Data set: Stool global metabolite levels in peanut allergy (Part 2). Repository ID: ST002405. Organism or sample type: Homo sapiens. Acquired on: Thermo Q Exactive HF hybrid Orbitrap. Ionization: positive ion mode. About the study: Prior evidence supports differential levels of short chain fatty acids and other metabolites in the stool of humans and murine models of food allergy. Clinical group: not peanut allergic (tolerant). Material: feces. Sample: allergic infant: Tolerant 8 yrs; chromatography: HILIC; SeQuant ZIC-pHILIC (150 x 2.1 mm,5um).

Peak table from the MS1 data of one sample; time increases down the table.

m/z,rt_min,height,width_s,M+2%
263.149,5.59,1.4e5,21,-
226.119,5.61,6.5e5,12,-
128.071,5.61,5.8e5,45,-
238.107,5.61,4.6e5,29,-
277.110,5.61,4.0e5,32,-
377.147,5.61,3.6e5,19,-
192.114,5.61,3.2e5,22,-
115.087,5.61,3.2e5,20,-
239.140,5.61,3.0e5,37,-
268.119,5.61,2.9e5,30,-
95.061,5.61,2.2e5,21,-
175.059,5.61,1.6e5,23,-
124.090,5.61,1.5e5,13,-
124.025,5.61,1.5e5,7,-
595.349,5.61,1.3e5,11,-
104.071,5.63,7.4e5,26,-
147.064,5.63,5.2e5,23,-
208.101,5.63,2.7e5,12,-
200.112,5.63,2.3e5,20,-
128.082,5.63,2.0e5,7,-
274.177,5.63,1.8e5,79,-
238.092,5.63,1.7e5,18,-
259.093,5.63,1.3e5,9,-
219.087,5.63,1.3e5,15,-
124.065,5.65,5.7e5,7,-
192.017,5.65,3.2e5,22,-
152.071,5.65,1.9e5,14,-
198.088,5.65,1.9e5,35,-
187.116,5.65,1.8e5,7,-
310.127,5.65,1.8e5,28,-
270.163,5.65,1.5e5,25,-
339.190,5.65,1.4e5,49,-
81.054,5.65,1.4e5,55,-
198.076,5.68,4.5e5,52,-
377.144,5.68,4.0e5,23,-
223.108,5.68,4.0e5,30,-
214.108,5.68,3.6e5,33,-
242.103,5.68,2.9e5,28,-
194.081,5.68,2.7e5,56,-
152.129,5.68,2.3e5,40,-
461.231,5.68,2.2e5,23,-
215.102,5.68,2.1e5,25,-
212.102,5.68,2.1e5,37,-
86.061,5.68,1.9e5,23,-
313.138,5.68,1.7e5,45,-
270.146,5.68,1.6e5,27,-
282.143,5.68,1.6e5,20,-
335.170,5.68,1.6e5,27,-
90.092,5.68,1.6e5,15,-
164.107,5.68,1.5e5,16,-
215.092,5.68,1.5e5,21,-
96.045,5.68,1.5e5,13,-
250.108,5.68,1.4e5,25,-
216.143,5.68,1.3e5,9,-
206.081,5.70,5.0e5,21,-
241.119,5.70,4.0e5,17,-
246.133,5.70,3.1e5,55,-
118.087,5.70,2.7e5,20,-
150.055,5.70,2.1e5,19,-
138.055,5.70,2.0e5,14,-
256.189,5.70,1.7e5,27,-
259.094,5.70,1.6e5,13,-
298.090,5.70,1.6e5,12,-
280.117,5.70,1.3e5,38,-
217.119,5.73,7.8e5,24,-
126.055,5.73,5.8e5,27,-
243.135,5.73,3.5e5,58,-
242.113,5.73,3.2e5,41,-
209.128,5.73,2.4e5,13,-
181.098,5.73,2.3e5,64,-
128.082,5.73,2.2e5,13,-
321.145,5.73,1.9e5,9,-
187.116,5.73,1.3e5,10,-
210.113,5.75,8.4e5,31,-
211.108,5.75,6.8e5,20,-
256.117,5.75,5.9e5,54,-
279.133,5.75,5.1e5,33,-
218.138,5.75,3.9e5,35,-
240.122,5.75,3.7e5,46,-
238.070,5.75,3.2e5,22,-
167.057,5.75,2.6e5,20,-
171.150,5.75,2.5e5,20,-
214.072,5.75,2.3e5,8,-
197.067,5.75,2.0e5,32,-
222.080,5.75,1.8e5,16,-
262.130,5.75,1.8e5,73,-
124.076,5.75,1.7e5,21,-
305.188,5.75,1.6e5,40,-
201.123,5.75,1.6e5,16,-
247.143,5.75,1.3e5,27,-
380.180,5.75,1.3e5,15,-
232.119,5.78,3.3e5,34,-
268.117,5.78,2.4e5,54,-
290.125,5.78,1.5e5,10,-
154.062,5.78,1.5e5,17,-
254.140,5.78,1.3e5,30,-
144.983,5.80,2.9e5,37,-
239.113,5.80,2.0e5,27,-
240.103,5.80,1.8e5,16,-
255.108,5.80,1.4e5,26,-
